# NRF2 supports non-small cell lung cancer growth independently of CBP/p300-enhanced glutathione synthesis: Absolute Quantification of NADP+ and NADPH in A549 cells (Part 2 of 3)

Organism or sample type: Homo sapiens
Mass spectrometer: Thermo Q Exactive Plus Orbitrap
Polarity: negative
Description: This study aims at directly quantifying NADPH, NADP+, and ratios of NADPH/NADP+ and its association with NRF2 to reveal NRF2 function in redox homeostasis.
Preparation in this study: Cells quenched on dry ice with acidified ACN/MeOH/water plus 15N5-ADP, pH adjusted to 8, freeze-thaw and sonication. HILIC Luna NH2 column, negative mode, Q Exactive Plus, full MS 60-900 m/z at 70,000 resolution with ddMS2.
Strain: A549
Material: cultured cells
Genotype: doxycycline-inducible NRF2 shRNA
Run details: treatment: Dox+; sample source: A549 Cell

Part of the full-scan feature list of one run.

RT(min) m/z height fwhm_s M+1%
1.38 178.051 1.6e5 5 -
1.38 167.837 1.3e5 3 -
1.38 268.182 1.3e5 39 -
1.38 293.176 1.2e5 2 -
1.38 262.943 9.1e4 4 -
1.38 334.992 8.1e4 1 -
1.38 171.832 7.6e4 3 -
1.38 137.892 7.2e4 4 -
1.38 236.105 7.1e4 2 -
1.38 136.864 7.0e4 5 -
1.39 199.805 3.0e5 3 -
1.39 132.947 2.3e5 5 -
1.39 164.836 1.5e5 7 -
1.39 154.037 7.6e4 3 -
1.39 257.070 7.5e4 29 -
1.40 61.989 9.4e5 3 -
1.40 286.912 7.6e5 2 -
1.40 288.909 2.9e5 2 -
1.40 300.965 2.7e5 9 -
1.40 194.989 1.7e5 4 -
1.40 152.946 8.8e4 5 -
1.40 172.101 8.1e4 10 -
1.40 154.948 1.7e6 2 -
1.40 292.892 9.5e4 3 -
1.40 276.992 7.9e4 3 -
1.41 142.975 1.8e6 5 3
1.41 134.895 8.2e5 2 -
1.41 274.962 4.0e5 4 8
1.41 174.095 2.8e5 43 -
1.41 198.976 1.5e5 5 -
1.41 280.978 1.2e5 4 -
1.41 173.108 1.1e5 5 -
1.41 268.901 1.0e5 2 -
1.41 342.949 8.0e4 3 -
1.41 350.948 7.6e4 4 -
1.41 209.005 9.8e5 4 8
1.41 283.264 7.8e5 52 21
1.41 255.233 7.7e5 58 19
1.41 94.981 5.6e5 4 -
1.41 99.007 5.6e5 2 -
1.41 172.095 2.5e5 9 -
1.41 224.979 1.9e5 5 -
1.41 320.997 1.8e5 4 -
1.41 306.982 1.5e5 3 -
1.41 356.965 1.4e5 4 -
1.41 74.962 1.2e5 5 -
1.41 131.062 1.1e5 12 -
1.41 382.968 1.1e5 8 -
1.41 290.936 1.0e5 3 -
1.41 228.151 9.9e4 8 -
1.42 172.081 3.8e5 16 -
1.42 291.008 2.6e5 4 -
1.42 226.135 1.9e5 7 -
1.42 68.996 9.1e4 5 -
1.42 198.104 1.5e5 46 18
1.43 238.994 6.8e5 13 7
1.43 124.002 2.3e5 5 -
1.43 221.060 1.6e5 9 -
1.43 66.018 1.2e5 15 -
1.43 238.911 1.1e5 3 -
1.43 254.968 8.8e4 12 -
1.43 243.042 7.2e4 7 -
1.44 132.982 5.7e5 4 -
1.44 155.002 1.3e5 2 -
1.44 227.202 1.2e5 47 -
1.44 222.937 7.3e4 4 -
1.45 333.060 7.3e5 3 10
1.45 248.940 1.3e5 8 -
1.45 248.997 1.1e5 8 -
1.45 166.994 4.6e5 10 -
1.45 278.987 2.3e5 9 -
1.45 357.104 1.2e5 3 -
1.45 84.991 9.4e4 8 -
1.45 360.990 8.3e4 7 -
1.46 204.971 2.1e5 9 -
1.46 204.913 1.6e5 6 -
1.46 111.020 7.8e4 9 -
1.47 175.043 9.4e5 6 -
1.47 262.955 5.6e5 9 6
1.47 263.013 3.6e5 11 -
1.47 287.052 2.7e5 10 12
1.47 344.958 2.2e5 9 -
1.47 236.919 1.9e5 8 -
1.47 273.127 1.7e5 4 26
1.47 278.929 1.5e5 9 -
1.47 360.933 1.1e5 7 -
1.47 318.922 8.7e4 6 -
1.47 302.891 8.0e4 6 -
1.47 206.929 7.6e4 7 -
1.47 410.988 7.0e4 6 -
1.47 196.984 5.0e5 9 -
1.47 220.945 4.3e5 8 -
1.47 328.985 2.0e5 7 -
1.47 169.978 1.4e5 11 -
1.47 421.002 1.1e5 8 -
1.47 436.976 9.4e4 8 -
1.47 108.007 8.2e4 7 -
1.48 246.981 5.5e5 9 6
1.48 256.996 2.8e5 15 -
1.48 220.887 2.0e5 8 -
1.48 338.999 1.8e5 14 -
1.48 302.948 1.3e5 8 -
1.48 345.016 1.1e5 8 -
1.48 114.981 8.1e4 6 -
1.48 142.996 1.1e5 6 -
1.48 232.966 1.0e5 8 -
1.49 84.951 3.3e5 4 -
1.49 426.962 1.0e5 6 -
1.49 158.971 7.9e4 8 -
1.49 137.997 7.2e4 9 -
1.50 286.974 1.0e5 6 -
1.50 96.977 9.0e4 9 -
1.50 99.007 1.4e6 8 3
1.50 175.043 1.1e6 3 -
1.50 265.996 1.4e5 9 -
1.51 183.993 1.1e6 14 -
1.51 168.016 1.0e5 12 -
1.51 151.026 1.3e6 3 -
1.51 135.971 1.0e6 4 -
1.51 76.970 3.1e5 8 -
1.51 354.973 1.0e5 14 -
1.51 369.085 7.1e4 13 -
1.52 193.036 4.5e5 8 -
1.52 272.970 1.4e5 14 -
1.52 116.929 1.3e5 39 -
1.52 108.021 7.7e4 5 -
1.53 151.026 1.6e6 5 6
1.53 88.041 1.4e6 2 -
1.53 60.993 1.1e5 11 -
1.54 84.951 4.5e5 3 -
1.54 141.983 1.6e5 11 -
1.54 215.983 7.4e4 12 -
1.54 88.041 1.8e6 4 -
1.54 154.013 9.0e5 9 -
1.54 318.018 9.0e4 11 -
1.54 241.146 7.5e4 21 -
1.55 236.015 5.3e5 12 9
1.55 251.989 3.4e5 9 -
1.55 312.002 2.9e5 15 -
1.55 114.020 1.2e5 14 -
1.55 71.014 1.1e5 14 -
1.55 327.976 8.1e4 9 -
1.55 258.921 7.5e4 12 -
1.56 244.023 4.1e5 12 9
1.56 230.007 1.6e5 10 -
1.56 332.034 1.5e5 14 -
1.56 348.008 1.0e5 9 -
1.56 169.986 1.0e5 6 -
1.56 331.055 8.7e4 5 -
1.56 490.024 8.3e4 10 -
1.56 229.998 1.1e6 14 -
1.56 84.951 5.0e5 2 -
1.56 347.103 4.2e5 14 15
1.56 359.045 1.4e5 6 -
1.56 353.038 1.3e5 4 -
1.56 305.997 1.1e5 9 -
1.57 250.031 1.2e6 14 9
1.57 214.034 8.1e5 15 8
1.57 326.017 7.6e5 14 10
1.57 315.081 5.4e5 8 -
1.57 301.066 2.4e5 9 -
1.57 337.063 2.1e5 9 -
1.57 331.046 1.7e5 8 -
1.57 375.019 1.2e5 4 -
1.57 353.028 1.1e5 8 -
1.57 323.047 9.7e4 6 -
1.57 133.028 7.7e4 9 -
1.57 175.043 1.2e6 5 -
1.57 266.005 6.6e5 9 -
1.57 184.002 6.2e5 11 6
1.57 115.004 2.3e5 13 -
1.57 122.023 1.2e5 15 -
1.57 290.024 1.2e5 5 -
1.57 423.995 1.0e5 12 -
1.57 281.979 9.8e4 7 -
1.57 317.030 8.1e4 10 -
1.58 94.981 8.4e5 14 -
1.58 76.970 3.7e5 5 -
1.58 248.007 8.3e4 13 -
1.58 147.043 2.8e5 13 -
1.58 320.011 1.7e5 12 -
1.58 341.991 1.7e5 13 -
1.58 231.002 8.7e4 6 -
1.58 339.012 7.2e4 7 -
1.59 540.055 2.7e5 13 -
1.59 408.021 2.6e5 14 -
1.59 229.052 1.7e5 13 -
1.60 84.951 5.2e5 2 -
1.60 228.037 1.4e5 13 -
1.60 61.021 8.2e4 3 -
1.60 662.103 1.1e6 14 24
1.60 146.052 5.1e5 14 -
1.60 394.005 1.1e5 14 -
1.60 146.064 7.4e4 3 -
1.60 146.059 7.3e4 4 -
1.61 99.007 9.0e5 5 3
1.62 88.041 1.2e6 1 -
1.62 132.982 9.0e5 13 -
1.62 146.051 3.6e5 14 -
1.63 175.043 1.2e6 2 -
1.63 744.107 1.5e5 13 -
1.63 301.167 9.8e4 39 -
1.63 664.108 7.1e4 8 -
1.63 88.041 1.3e6 3 -
1.64 61.021 8.9e4 4 -
1.65 172.082 3.0e5 16 -
1.65 141.012 2.8e5 8 -
1.65 199.171 1.1e5 53 -
1.66 175.043 1.3e6 3 -
1.66 402.003 1.0e5 13 -
1.67 89.025 4.7e5 10 -
1.67 194.906 2.5e5 35 -
1.67 80.965 9.0e4 18 -
1.68 157.124 2.2e5 103 -
1.69 172.082 3.2e5 7 -
1.69 61.021 8.6e4 2 -
1.70 129.020 8.4e4 15 -
1.71 135.971 9.6e5 7 -
1.71 155.002 1.6e5 10 -
1.71 94.981 9.4e5 4 -
1.71 160.062 1.0e5 13 -
1.72 148.008 8.5e5 25 -
1.73 320.997 1.4e5 15 -
1.74 172.081 3.1e5 7 -
1.74 175.043 1.4e6 4 -
1.74 224.024 1.8e5 27 -
1.74 179.056 1.1e5 9 -
1.75 99.007 5.4e5 2 -
1.75 136.937 3.1e5 11 -
1.75 124.002 2.3e5 31 -
1.75 76.970 3.4e5 11 -
1.76 94.981 9.7e5 6 -
1.76 73.030 5.4e5 31 -
1.76 167.021 1.9e5 9 -
1.76 105.046 1.1e5 31 -
1.76 84.951 7.9e5 17 -
1.77 187.107 1.3e5 42 -
1.77 291.008 1.3e5 15 -
1.77 129.006 7.3e4 18 -
1.78 172.081 3.5e5 11 -
1.78 65.015 1.8e6 4 -
1.78 172.082 3.5e5 4 -
1.78 83.025 2.8e5 11 -
1.80 99.007 4.6e5 5 -
1.80 91.030 7.4e4 22 -
1.80 112.986 4.0e5 38 -
1.81 305.023 3.8e5 28 -
1.81 141.030 7.8e4 16 -
1.82 141.012 5.2e5 4 -
1.82 129.056 8.0e4 21 -
1.83 202.997 8.8e4 4 -
1.84 76.970 3.4e5 3 -
1.85 141.012 5.1e5 7 -
1.85 89.025 4.6e5 16 -
1.85 65.015 1.8e6 2 -
1.85 204.983 9.6e4 19 -
1.86 155.002 2.4e5 6 -
1.87 135.971 8.6e5 4 -
1.87 199.988 1.7e5 18 -
1.87 174.985 7.8e4 3 -
1.87 284.991 1.6e6 20 -
1.87 456.996 1.3e6 14 12
1.87 314.980 8.7e5 21 11
1.87 175.996 4.2e5 37 -
1.87 538.999 3.2e5 13 16
1.87 132.031 1.3e5 3 -
1.88 219.007 1.4e6 40 7
1.88 381.010 1.4e6 19 -
1.88 219.999 1.7e5 27 -
1.88 554.974 1.0e5 7 -
1.89 65.015 1.5e6 3 -
1.89 76.970 3.6e5 2 -
1.89 366.994 3.4e5 18 -
1.89 478.987 1.4e5 19 -
1.89 621.003 1.1e5 10 -
1.89 176.997 9.9e4 19 -
1.89 360.977 1.3e6 16 10
1.89 396.983 3.2e5 20 -
1.89 442.980 3.0e5 15 -
1.89 235.182 1.8e5 90 -
1.89 270.975 1.6e5 15 -
1.89 472.970 1.6e5 14 23
1.89 448.997 1.4e5 14 -
1.89 346.961 1.2e5 12 -
1.90 132.982 1.6e6 3 -
1.90 160.977 6.6e5 22 -
1.90 524.984 1.1e5 10 -
1.90 189.008 7.4e4 37 -
1.90 94.981 9.1e5 3 -
1.90 203.991 7.9e5 29 23
1.90 73.030 5.1e5 3 -
1.90 378.985 2.9e5 14 -
1.90 224.993 2.4e5 31 -
1.90 178.986 2.4e5 19 -
1.90 382.013 1.8e5 15 -
1.90 231.019 7.1e4 17 -
1.91 61.021 8.9e4 3 -
1.93 65.015 1.7e6 3 -
1.93 206.980 2.9e5 23 -
1.93 614.986 1.5e5 12 -
1.93 192.959 8.5e4 15 -
1.93 132.982 1.6e6 2 3
1.93 94.981 9.9e5 2 -
1.93 217.014 8.6e5 33 -
1.93 135.971 8.5e5 4 -
1.93 463.013 3.2e5 18 -
1.93 332.982 2.3e5 14 -
1.93 217.023 1.1e5 25 -
1.93 176.989 7.8e4 12 -
1.93 344.999 7.2e4 21 -
1.94 175.043 1.2e6 6 -
1.94 376.998 1.2e5 16 -
1.94 202.030 7.0e4 3 -
1.94 414.985 1.7e5 15 -
1.95 216.995 8.4e5 19 -
1.95 302.999 1.8e5 19 -
1.95 94.981 1.0e6 4 -
1.95 496.988 1.3e5 15 -
1.96 132.982 1.4e6 4 -
1.96 532.982 2.5e5 13 -
1.96 155.002 2.4e5 8 -
1.96 90.972 2.1e5 19 -
1.96 270.926 1.7e5 59 -
1.96 316.978 7.5e4 13 -
1.96 172.082 2.9e5 7 -
1.98 175.043 1.4e6 3 -
1.98 216.989 3.3e5 34 -
1.98 172.081 2.9e5 14 12
1.98 172.082 2.6e5 4 -
1.98 304.061 1.7e5 11 -
1.98 285.994 1.4e5 18 -
1.98 73.030 5.2e5 5 -
1.98 76.970 3.6e5 4 -
1.98 216.974 8.7e4 10 -
1.99 216.983 1.2e5 9 -
2.00 128.036 1.3e5 4 -
2.01 132.982 1.4e6 8 -
2.01 76.970 3.2e5 2 -
2.02 84.951 8.8e5 9 -
2.02 73.030 4.4e5 2 -
2.02 441.018 8.0e4 10 -
2.02 80.965 7.8e4 6 -
2.03 292.892 1.0e5 9 -
2.03 175.043 1.8e6 3 -
2.04 289.116 2.2e5 9 -
2.05 65.015 1.4e6 5 -
2.06 78.959 1.1e6 1 -
2.06 143.046 1.6e5 4 -
2.06 271.105 7.8e4 7 -
2.06 84.951 9.7e5 3 -
2.06 76.970 3.2e5 3 -
2.06 387.118 1.4e5 3 -
2.07 73.030 4.6e5 3 -
2.07 584.017 7.5e4 10 -
2.08 94.981 9.3e5 5 -
2.08 390.029 2.0e5 14 -
2.08 523.329 9.6e4 18 33
2.08 310.067 1.0e5 7 -
2.08 280.974 9.0e4 6 -
2.09 422.051 2.2e5 7 -
2.09 122.986 2.0e5 3 -
2.10 84.951 7.2e5 2 -
2.10 76.970 3.8e5 4 -
2.10 143.046 1.9e5 3 -
2.10 498.038 1.2e5 7 -
2.10 580.041 7.1e4 7 -
2.11 400.069 4.1e5 6 -
2.11 511.329 3.5e5 37 33
2.11 489.144 2.4e5 6 20
2.11 306.053 2.1e5 7 -
2.11 497.313 2.0e5 38 -
2.11 366.014 1.5e5 15 -
2.11 504.055 1.4e5 7 -
2.11 406.086 1.2e5 7 -
2.11 61.021 1.0e5 5 -
2.11 362.978 8.2e4 7 -
2.11 494.302 7.2e4 5 -
2.12 344.033 6.6e5 14 16
2.12 324.083 5.9e5 8 11
2.12 155.002 2.3e5 4 -
2.12 179.056 2.1e5 23 -
2.12 193.054 2.0e5 32 -
2.12 68.996 1.8e5 50 -
2.12 169.047 1.8e5 6 -
2.12 511.125 1.8e5 6 20
2.12 306.106 1.1e5 8 -
2.12 178.973 8.1e4 6 -
2.12 468.286 7.4e4 14 -
2.12 428.068 7.1e4 8 -
2.12 330.054 2.7e5 14 16
2.12 433.297 2.2e5 15 -
2.12 225.065 2.0e5 7 -
2.12 419.282 1.3e5 14 -
2.12 340.057 1.0e5 8 -
2.12 449.292 9.5e4 11 -
2.12 260.089 9.2e4 11 -
2.13 388.067 1.0e5 8 -
2.13 255.082 9.1e4 11 -
2.13 360.017 7.2e4 12 -
2.14 128.036 3.2e5 7 -
